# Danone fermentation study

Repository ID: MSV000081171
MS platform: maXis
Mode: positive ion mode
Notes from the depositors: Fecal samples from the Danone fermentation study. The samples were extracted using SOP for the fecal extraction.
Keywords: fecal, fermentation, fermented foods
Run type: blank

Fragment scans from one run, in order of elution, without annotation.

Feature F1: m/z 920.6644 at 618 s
TOP (over 50%): 157.1211, 565.9687, 677.9729, 685.4380, 789.9895, 918.6166. HIGH (20 to 50%): 81.0312, 247.9380, 257.0953, 257.1338, 261.1334, 299.2128, 299.9280, 341.9420, 411.2644, 453.9574, 546.3871, 586.9527, 738.5147, 901.2928, 918.7053, 918.9797.

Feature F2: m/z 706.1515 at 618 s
TOP (over 50%): 365.1356, 706.1531. HIGH (20 to 50%): 337.1044, 366.1364, 687.1327, 703.8300, 704.4764. MID (5 to 20%): 115.0761, 117.0923, 216.9196, 233.1832, 439.2008, 495.2675, 551.3245, 607.3848, 655.5789, 686.4517, 686.8035, 687.4861, 687.7852, 702.4209, 703.1713.

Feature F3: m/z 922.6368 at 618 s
TOP (over 50%): 922.6415. MID (5 to 20%): 157.1207, 685.4343, 919.2944, 919.6520, 920.1641, 920.6617. LOW (up to 5%): 87.0418, 132.9874, 250.9106, 259.0797, 261.1332, 321.9265, 677.9645, 789.9924, 912.8022, 918.3068, 918.6176, 918.9337, 918.9691, 919.2292, 919.9886.

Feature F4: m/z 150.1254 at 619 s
TOP (over 50%): 150.1273. MID (5 to 20%): 135.1054. LOW (up to 5%): 109.0764, 124.1115, 134.0972.

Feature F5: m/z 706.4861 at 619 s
TOP (over 50%): 365.1346, 706.4858. HIGH (20 to 50%): 117.0922, 686.8016, 687.1307, 704.4787. MID (5 to 20%): 186.1247, 285.8621, 302.2047, 317.0863, 325.2173, 366.1365, 367.1428, 563.3611, 571.2397, 607.3936, 679.4413, 703.4467, 703.7861, 704.1479, 704.8313, 704.9784.

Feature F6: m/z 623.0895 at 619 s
TOP (over 50%): 623.0908. HIGH (20 to 50%): 621.4139. MID (5 to 20%): 99.0791, 101.0647, 115.0700, 157.1328, 177.1214, 216.9192, 235.1640, 250.1832, 273.1831, 337.1060, 417.1748, 486.1305, 506.6017, 604.4003, 619.3699, 619.4271, 619.5109, 620.3902, 620.4706, 621.5184.

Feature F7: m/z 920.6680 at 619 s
TOP (over 50%): 157.1228, 677.9784, 789.9924, 918.9691, 920.6604. HIGH (20 to 50%): 99.0805, 175.1310, 215.1618, 259.1162, 321.9279, 453.9476, 565.9642, 589.3210, 685.4244, 686.4413, 916.6341, 917.6819, 917.9870, 918.1793, 918.6187, 918.6700. MID (5 to 20%): 748.9975.

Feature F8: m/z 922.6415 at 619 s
TOP (over 50%): 922.6416. HIGH (20 to 50%): 920.1593, 920.6686. MID (5 to 20%): 157.1242, 677.9721, 918.9594, 919.2989. LOW (up to 5%): 81.0299, 87.0439, 99.0789, 245.9328, 268.9297, 453.9536, 565.9668, 685.4379, 789.9904, 790.9932, 900.6290, 918.2941, 918.6246, 919.6218, 919.9624.

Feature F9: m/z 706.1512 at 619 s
TOP (over 50%): 365.1368, 706.1470. HIGH (20 to 50%): 117.0908, 366.1375, 687.1352, 704.4728. MID (5 to 20%): 87.0439, 158.9603, 161.0211, 233.1761, 244.1648, 265.9628, 271.1138, 337.1025, 338.1010, 531.8573, 621.4133, 686.7854, 700.1787, 702.4190, 703.5057, 703.5537.

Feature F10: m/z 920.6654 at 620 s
TOP (over 50%): 920.6630. HIGH (20 to 50%): 157.1194, 175.1306, 677.9812, 789.9545, 789.9980, 917.3083, 917.6379, 918.2776, 918.6241. MID (5 to 20%): 81.0313, 206.1279, 215.1627, 226.9473, 266.9345, 453.9381, 687.1558, 790.9575, 791.0125, 916.6091, 917.5715, 918.9545.

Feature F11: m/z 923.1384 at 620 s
TOP (over 50%): 923.1409. MID (5 to 20%): 677.9783, 789.9999, 919.3036, 920.1609, 920.6701, 921.1698. LOW (up to 5%): 87.0447, 157.1253, 206.1399, 215.1628, 250.9153, 264.1842, 293.1997, 341.9409, 565.9537, 685.4211, 902.6189, 919.6352, 920.3417, 921.5748, 921.6138.

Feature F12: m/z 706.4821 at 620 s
TOP (over 50%): 365.1391, 706.4873. HIGH (20 to 50%): 117.0891, 704.4921. MID (5 to 20%): 87.0450, 97.0629, 175.1312, 215.1476, 244.1667, 255.1598, 366.1479, 367.1400, 373.1776, 438.8016, 679.4741, 686.4641, 686.8021, 687.1303, 687.4828, 703.5479, 703.8195, 704.9734.

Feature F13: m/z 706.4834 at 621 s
TOP (over 50%): 706.4871. HIGH (20 to 50%): 365.1337. MID (5 to 20%): 101.0980, 117.0901, 273.1852, 291.2161, 366.1390, 686.8059, 687.1434, 703.8265, 704.1564, 704.4825, 704.8272, 704.9650. LOW (up to 5%): 81.0277, 99.0796, 267.1692, 331.2125, 337.1010, 686.1227, 703.4907, 703.5601.

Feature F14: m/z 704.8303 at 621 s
TOP (over 50%): 365.1353. HIGH (20 to 50%): 81.0305, 186.1232, 215.1461. MID (5 to 20%): 87.0440, 101.0943, 117.0896, 185.1150, 233.1809, 267.1750, 325.8853, 362.2762, 366.1379, 380.2455, 447.2976, 670.9771, 687.1436, 691.1385, 699.4852, 702.4736, 704.8354.

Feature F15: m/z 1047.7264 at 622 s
TOP (over 50%): 1047.7223. MID (5 to 20%): 87.0448, 215.1309, 1018.6976, 1019.2026, 1024.2024, 1044.7404, 1045.2347, 1045.7402. LOW (up to 5%): 117.0891, 215.1571, 222.8895, 255.1501, 357.1824, 385.2539, 573.1995, 679.4556, 688.1284, 784.1954, 1018.1942, 1024.7256, 1026.7231.

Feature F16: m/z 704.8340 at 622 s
TOP (over 50%): 365.1326. HIGH (20 to 50%): 87.0438, 704.8315. MID (5 to 20%): 81.0314, 117.0901, 175.1149, 175.1309, 186.1280, 244.1667, 253.1392, 273.1788, 284.8763, 295.8616, 305.8748, 324.8893, 366.1363, 475.2894, 670.4590, 701.5572, 701.8267, 702.5047.

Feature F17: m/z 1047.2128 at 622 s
TOP (over 50%): 1047.2161. HIGH (20 to 50%): 1044.2311, 1045.2316. MID (5 to 20%): 261.1736, 343.2108, 389.2485, 961.1943, 1024.7113, 1025.1847, 1044.7405, 1045.0704. LOW (up to 5%): 97.0622, 118.1007, 175.1339, 191.1309, 233.1694, 313.2011, 407.2562, 625.3906, 835.5632, 1025.8547, 1029.0048.

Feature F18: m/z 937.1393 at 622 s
TOP (over 50%): 937.1373. MID (5 to 20%): 99.0831, 184.9811, 337.1038, 760.4518, 777.5210, 913.6560, 914.1375, 933.6289, 934.1620, 934.6698, 935.1622. LOW (up to 5%): 171.0825, 463.8198, 637.7438, 859.0927, 874.7327, 885.0759, 914.6418, 915.1381, 916.7929, 934.9000.

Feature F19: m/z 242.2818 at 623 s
TOP (over 50%): 242.2846. MID (5 to 20%): 85.1002, 107.9682. LOW (up to 5%): 101.1252, 106.9510, 158.9657, 164.0759, 172.9831, 179.9803, 184.1048, 202.9939, 217.0991.

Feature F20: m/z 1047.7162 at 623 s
TOP (over 50%): 1047.7192. HIGH (20 to 50%): 1044.7271. MID (5 to 20%): 87.0440, 1044.2207, 1045.2383, 1045.7471. LOW (up to 5%): 81.0320, 117.0906, 175.1310, 203.1299, 216.9193, 374.2376, 1018.7017, 1019.2111, 1023.7089, 1024.1310, 1024.1864, 1024.7026, 1041.3512, 1043.2931, 1045.5455, 1046.0562.

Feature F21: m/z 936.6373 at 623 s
TOP (over 50%): 936.6384. HIGH (20 to 50%): 934.1636, 934.6606. MID (5 to 20%): 157.1241, 913.6334, 932.1462, 932.6215, 932.8828. LOW (up to 5%): 117.0726, 177.1137, 267.1004, 270.1785, 312.1877, 369.0447, 627.0329, 725.5006, 881.6441, 884.1345, 914.1104, 914.6273, 933.1468, 934.7699.

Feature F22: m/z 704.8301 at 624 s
TOP (over 50%): 117.0906, 175.1344, 365.1381. HIGH (20 to 50%): 87.0438, 101.0948, 186.1254, 200.1250, 203.1253, 215.1452, 229.1445, 233.1754, 244.1688, 247.8306, 273.1864, 286.8629, 295.8539, 305.8773, 337.0981, 409.2644, 702.4906, 704.8329. MID (5 to 20%): 380.7511.

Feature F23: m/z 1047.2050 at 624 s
TOP (over 50%): 1047.2075. HIGH (20 to 50%): 1044.7319. MID (5 to 20%): 87.0437, 200.1061, 1023.7039, 1044.2252, 1045.2324. LOW (up to 5%): 81.0325, 175.1289, 203.1347, 233.1711, 371.2426, 707.3716, 707.4379, 860.0308, 903.0919, 1018.7229, 1024.2122, 1024.6989, 1043.7830, 1044.1490, 1044.5759.

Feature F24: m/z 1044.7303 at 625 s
TOP (over 50%): 1044.7301. HIGH (20 to 50%): 87.0430, 117.0913, 175.1307, 1023.7032, 1024.2045, 1024.7064, 1041.7472. MID (5 to 20%): 81.0324, 134.1240, 255.1703, 261.1773, 291.2262, 447.2862, 457.2772, 803.5050, 862.0008, 881.5667, 1025.2087, 1040.7271, 1042.2354, 1042.7792.

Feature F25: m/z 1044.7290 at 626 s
TOP (over 50%): 1044.7354. HIGH (20 to 50%): 81.0308, 87.0420, 117.0916, 1023.7087, 1024.7047, 1041.7430, 1042.7565. MID (5 to 20%): 99.0799, 101.0969, 175.1315, 186.1207, 203.1235, 226.9642, 261.1690, 349.2650, 417.2488, 995.1796, 1024.1786, 1025.1985, 1025.7008, 1042.2633.

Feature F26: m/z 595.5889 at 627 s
TOP (over 50%): 595.5907. HIGH (20 to 50%): 226.9499, 282.2728, 310.3148, 537.5302, 593.3911. MID (5 to 20%): 113.1335, 161.0230, 289.1324, 311.3133, 327.1945, 337.1024, 357.1694, 425.0167, 425.1305, 426.9687, 455.2072, 470.9577, 537.4836, 582.0011, 593.2944, 593.6055.

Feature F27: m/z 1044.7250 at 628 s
TOP (over 50%): 87.0437, 1044.7311. HIGH (20 to 50%): 81.0326, 203.1289, 1023.7094, 1024.2062, 1024.6989, 1041.7499, 1042.2384, 1042.7770. MID (5 to 20%): 97.0642, 115.0708, 117.0884, 145.0837, 175.1276, 200.1203, 261.1694, 417.2483, 795.5635, 994.6835, 995.1974, 1025.1735.

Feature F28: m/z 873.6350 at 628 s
TOP (over 50%): 559.5166. HIGH (20 to 50%): 560.5244. MID (5 to 20%): 87.0446, 337.1001, 559.4401, 561.5205, 870.1106.

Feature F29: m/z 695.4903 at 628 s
TOP (over 50%): 559.5179, 560.5213. MID (5 to 20%): 81.0302, 87.0448, 117.0900, 157.1248, 175.1278, 177.1166, 215.1445, 233.1798, 255.1537, 311.2936, 325.2181, 437.2856, 561.5250, 692.4634, 693.5043. LOW (up to 5%): 201.1257, 247.8386, 305.8740, 387.2419, 679.5051.

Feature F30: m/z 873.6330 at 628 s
TOP (over 50%): 559.5200. HIGH (20 to 50%): 560.5204. MID (5 to 20%): 87.0438, 337.0999, 561.5365, 870.5811. LOW (up to 5%): 871.0859.

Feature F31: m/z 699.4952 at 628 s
TOP (over 50%): 87.0443, 215.1496, 559.5112, 560.5189, 699.4871. HIGH (20 to 50%): 81.0305, 99.0833, 117.0903, 175.1316, 186.1217, 200.1309, 233.1749, 247.8309, 273.1826, 291.2055, 305.8698, 371.2447, 429.2816, 561.5291, 621.4221, 696.4660. MID (5 to 20%): 216.1494.

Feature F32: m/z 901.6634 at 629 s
TOP (over 50%): 559.5173. MID (5 to 20%): 87.0448, 215.1401, 362.9274, 365.1328, 560.5312, 626.4308, 717.1241, 767.8059, 879.5992, 899.1224, 899.2819, 899.6282, 899.9755, 900.1602. LOW (up to 5%): 117.0927, 279.7828, 563.8770, 565.4264, 815.5520, 829.4329, 883.5983.

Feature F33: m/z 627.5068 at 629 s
TOP (over 50%): 559.5164. HIGH (20 to 50%): 560.5321. MID (5 to 20%): 117.0956, 204.1541, 273.0879, 286.3122, 323.1526, 340.3563, 364.2230, 367.2080, 483.2672, 537.5291, 559.5688, 566.8726, 585.3911, 624.3823, 624.5139, 625.4117. LOW (up to 5%): 88.1104, 184.9874, 203.1206, 609.0147.

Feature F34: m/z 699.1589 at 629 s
TOP (over 50%): 87.0453, 117.0905, 559.5197, 560.5206. HIGH (20 to 50%): 81.0314, 175.1326, 186.1251, 233.1739, 273.1866, 325.2342, 696.4687. MID (5 to 20%): 203.1248, 215.1436, 291.2154, 363.9167, 371.2360, 429.2799, 545.3580, 561.5234, 562.5222, 661.4555, 695.9688.

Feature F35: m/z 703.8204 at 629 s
TOP (over 50%): 117.0902, 175.1324, 365.1353. HIGH (20 to 50%): 81.0303, 87.0443, 186.1222, 233.1728, 244.1687, 247.8270, 273.1860, 286.8614, 305.8737, 313.2056, 325.2229, 447.2897, 690.4706, 703.8168. MID (5 to 20%): 287.1879, 291.2119, 698.8257, 699.4974.

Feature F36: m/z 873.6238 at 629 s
TOP (over 50%): 559.5135. HIGH (20 to 50%): 560.5231. MID (5 to 20%): 87.0454, 226.9483, 259.1585, 337.1106, 375.0208, 559.4269, 561.5271, 870.0964, 870.5646, 870.6036, 870.9338, 871.0904, 871.6044. LOW (up to 5%): 203.1266, 258.1524, 560.4745, 612.8781, 717.5129, 821.9304, 851.0596.

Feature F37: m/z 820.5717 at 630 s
TOP (over 50%): 803.2378, 816.5776, 818.5586, 820.5618. HIGH (20 to 50%): 99.1233, 158.1967, 203.1250, 257.1643, 315.1951, 337.1178, 457.2767, 559.5105, 560.5344, 597.3784, 671.6437, 771.5030, 800.0208, 807.1561, 817.0657, 817.5524, 817.6743, 818.9443.

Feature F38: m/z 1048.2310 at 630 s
TOP (over 50%): 1046.7062, 1048.2311. HIGH (20 to 50%): 1045.2426. MID (5 to 20%): 1044.2196, 1044.7205, 1045.7535, 1046.2574. LOW (up to 5%): 87.0451, 175.1319.

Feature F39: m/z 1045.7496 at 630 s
TOP (over 50%): 1044.2274, 1045.7517. HIGH (20 to 50%): 87.0448, 117.0888, 1023.6979, 1024.2168. MID (5 to 20%): 81.0329, 99.0792, 197.1259, 233.1794, 341.1893, 371.2365, 418.1610, 795.5636, 881.5820, 1024.7083, 1025.2058, 1036.7485, 1041.7617, 1042.2352, 1042.7452, 1043.7885.

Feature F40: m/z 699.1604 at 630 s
TOP (over 50%): 117.0903, 559.5210. HIGH (20 to 50%): 81.0300, 87.0437, 99.0850, 157.1236, 175.1302, 186.1228, 215.1424, 233.1752, 247.8340, 255.1642, 267.1756, 313.2007, 331.2160, 447.2976, 560.5230, 696.1378, 697.5225. MID (5 to 20%): 244.1669, 337.1059, 371.2493.

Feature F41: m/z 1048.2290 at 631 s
TOP (over 50%): 1048.2301. HIGH (20 to 50%): 1046.7045. MID (5 to 20%): 87.0448, 1044.2330, 1044.7318, 1045.2461, 1045.7538, 1046.2545. LOW (up to 5%): 117.0906, 1024.1932, 1046.5178.

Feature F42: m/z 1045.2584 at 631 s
TOP (over 50%): 87.0436, 1045.2527. HIGH (20 to 50%): 117.0908. MID (5 to 20%): 101.0929, 103.0159, 175.1328, 200.1238, 203.1254, 206.1414, 230.1439, 313.2003, 359.2061, 591.3817, 953.3960, 1023.7032, 1024.2191, 1024.7035, 1040.3998, 1041.7413, 1042.2500, 1042.7830, 1043.2653.

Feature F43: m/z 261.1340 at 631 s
TOP (over 50%): 90.9759, 133.9727, 135.0007, 195.0457, 233.9002, 240.0106, 259.0994, 259.1817.

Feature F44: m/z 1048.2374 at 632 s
TOP (over 50%): 1048.2296. HIGH (20 to 50%): 1046.7051. MID (5 to 20%): 1045.2384, 1045.7473, 1046.2533. LOW (up to 5%): 1023.7061, 1024.2032, 1024.6995, 1044.2253, 1044.7357.

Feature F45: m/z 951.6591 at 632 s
TOP (over 50%): 951.6601. MID (5 to 20%): 195.0952, 226.9501, 933.1676, 947.6279, 947.6722, 949.0396, 949.1956, 949.6497, 949.6989. LOW (up to 5%): 99.0733, 215.1612, 242.8294, 270.3200, 439.1790, 447.2975, 545.3447, 807.3792, 829.5974, 852.6021, 899.6257, 950.0253.

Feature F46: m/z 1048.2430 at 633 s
TOP (over 50%): 1048.2301. HIGH (20 to 50%): 1046.7068. MID (5 to 20%): 1044.2285, 1044.7317, 1045.2496, 1045.7494, 1046.2500. LOW (up to 5%): 87.0462, 117.0904, 233.1764, 389.2508, 1024.2109, 1046.5795.

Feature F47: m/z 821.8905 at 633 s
TOP (over 50%): 821.8883. HIGH (20 to 50%): 820.2341. MID (5 to 20%): 87.0454, 157.1216, 255.1512, 337.0992, 394.2574, 416.4808, 515.3201, 819.5779, 819.9079. LOW (up to 5%): 117.0841, 271.1490, 365.1276, 377.1682, 385.2337, 481.8174, 766.5044, 786.5193, 798.8656, 806.5369, 806.8749.

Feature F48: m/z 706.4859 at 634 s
TOP (over 50%): 706.4850. MID (5 to 20%): 365.1331, 704.4937, 704.8350. LOW (up to 5%): 81.0312, 87.0438, 99.0798, 117.0906, 175.1319, 186.1245, 215.1403, 233.1704, 244.1656, 247.8315, 267.1758, 273.1919, 337.1005, 366.1357, 389.2547, 703.4206, 703.8095, 704.1420.

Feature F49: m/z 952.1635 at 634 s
TOP (over 50%): 952.1632. MID (5 to 20%): 87.0429, 559.5175, 949.1824, 949.6919, 950.1894. LOW (up to 5%): 158.1249, 323.2353, 337.1102, 499.1010, 524.3488, 758.9564, 769.5129, 799.8060, 888.4920, 899.6026, 903.6528, 932.1339, 942.6870, 948.9813, 950.1002, 950.3136.

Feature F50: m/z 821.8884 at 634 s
TOP (over 50%): 821.8815. MID (5 to 20%): 87.0449, 90.9770, 143.0879, 200.1196, 302.2039, 559.5309, 588.9136, 706.8045, 714.9528, 757.0783, 785.8480, 814.9092, 818.5668, 818.7623, 818.9202, 819.1490, 819.5674, 819.9103, 820.0940, 820.2385, 820.2932.

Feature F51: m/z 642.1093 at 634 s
TOP (over 50%): 640.4103, 642.1030. HIGH (20 to 50%): 101.0697, 283.2596. MID (5 to 20%): 101.0939, 161.0182, 175.1289, 226.9530, 233.1318, 235.1627, 241.8204, 261.1771, 281.2968, 304.9807, 317.9038, 337.1040, 429.2724, 545.3677, 559.5150, 560.5093, 563.3792, 607.2077.

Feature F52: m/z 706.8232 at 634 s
TOP (over 50%): 706.8212. MID (5 to 20%): 117.0910, 175.1340, 186.1226, 215.1460, 365.1342, 704.4979, 704.8380, 705.1692. LOW (up to 5%): 81.0308, 99.0796, 233.1752, 244.1659, 247.8273, 273.1890, 306.2039, 325.2180, 337.1038, 366.1369, 429.2811, 496.3360, 699.1605.

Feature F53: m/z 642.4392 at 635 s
TOP (over 50%): 640.4161, 642.4368. HIGH (20 to 50%): 640.9094. MID (5 to 20%): 85.1038, 87.0452, 102.0746, 175.1315, 186.0755, 206.1366, 207.0385, 226.9520, 240.0929, 261.1713, 261.8467, 281.2036, 429.2929, 574.5438, 601.3777, 638.9358, 639.4358, 639.6113, 640.5718.

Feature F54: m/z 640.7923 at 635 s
TOP (over 50%): 101.0706. HIGH (20 to 50%): 99.0786, 177.1162, 283.2656, 293.2015, 310.2845, 637.5289, 638.5358. MID (5 to 20%): 133.0853, 179.1082, 226.9471, 235.1625, 309.2878, 313.1661, 316.1989, 331.2336, 337.1010, 340.2821, 365.1361, 635.4706, 637.3648, 638.4595.

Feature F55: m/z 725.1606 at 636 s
TOP (over 50%): 685.4386, 686.4434, 725.1560. MID (5 to 20%): 87.0451, 117.0908, 229.1388, 385.2421, 389.2563, 421.2370, 516.3421, 663.4614, 687.4413, 706.1478, 706.4926, 706.8294, 717.5161, 721.5050, 722.5029, 723.1652, 723.5117. LOW (up to 5%): 675.4023, 685.5532.

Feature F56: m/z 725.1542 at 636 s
TOP (over 50%): 685.4369, 725.1568. HIGH (20 to 50%): 686.4380. MID (5 to 20%): 175.1334, 287.7001, 663.4584, 687.4606, 706.4875, 721.4999, 722.4829, 723.1697, 723.4986. LOW (up to 5%): 337.1072, 421.2522, 552.3249, 706.8333, 723.3537.

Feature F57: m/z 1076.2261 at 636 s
TOP (over 50%): 1076.2277. HIGH (20 to 50%): 1073.7396, 1074.2618. MID (5 to 20%): 81.0299, 87.0467, 157.1201, 345.2245, 475.2929, 680.1292, 1047.7281, 1048.2134, 1052.7173, 1053.7377, 1073.2333, 1074.6593. LOW (up to 5%): 115.0713, 870.5342, 1053.2263, 1054.7651, 1072.5184, 1072.6599, 1074.4867.

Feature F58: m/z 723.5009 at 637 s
TOP (over 50%): 685.4380. MID (5 to 20%): 87.0439, 115.0769, 117.0927, 186.1210, 287.1906, 337.1120, 402.9418, 551.3301, 570.3835, 663.4633, 675.4287, 685.3431, 686.4377, 703.4433, 706.1484, 706.8184, 720.4918, 721.1792, 721.4927, 721.8526, 723.5035.

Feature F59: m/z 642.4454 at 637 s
TOP (over 50%): 640.4055, 642.4418. HIGH (20 to 50%): 640.9184. MID (5 to 20%): 132.9810, 175.0352, 177.1171, 193.1445, 235.1631, 283.2664, 313.1977, 337.1092, 345.0616, 351.7469, 365.1355, 387.1625, 507.1551, 507.3439, 559.5189, 632.7828, 639.1817, 639.4390, 640.4541.

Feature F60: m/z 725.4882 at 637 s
TOP (over 50%): 685.4356, 686.4410, 725.4900. HIGH (20 to 50%): 723.1654. MID (5 to 20%): 81.0313, 87.0443, 226.9547, 296.1909, 316.1949, 554.3391, 687.4442, 706.1532, 706.4921, 722.1880, 722.5267, 723.5021, 723.8426. LOW (up to 5%): 118.0958, 173.1152, 247.8427, 679.4596, 702.4390.

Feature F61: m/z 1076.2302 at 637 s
TOP (over 50%): 1076.2334. HIGH (20 to 50%): 1073.7429. MID (5 to 20%): 87.0454, 203.1291, 1047.7435, 1053.2288, 1053.7273, 1073.2604, 1074.2632. LOW (up to 5%): 255.1535, 261.1666, 298.6799, 381.0126, 473.2675, 632.3108, 767.6396, 910.9947, 1047.2041, 1048.7372, 1058.7118, 1074.1528, 1074.6709.

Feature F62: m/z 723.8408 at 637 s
TOP (over 50%): 685.4379. HIGH (20 to 50%): 117.0896, 686.4342. MID (5 to 20%): 87.0432, 99.0827, 115.0729, 175.1320, 215.1573, 244.1633, 365.1325, 371.2353, 505.3269, 587.5453, 603.4233, 663.4316, 685.8308, 687.4467, 706.4839, 720.4801, 720.5380, 721.5083, 723.8345.

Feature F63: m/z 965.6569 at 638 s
TOP (over 50%): 965.6654. HIGH (20 to 50%): 963.1984, 963.6860. MID (5 to 20%): 81.0699, 300.2142, 309.0107, 338.1234, 399.2493, 559.5273, 583.9101, 726.5014, 769.8950, 778.9526, 875.6065, 913.6276, 922.6354, 938.3404, 961.1371, 961.6682, 962.1771, 962.6677, 962.9021.
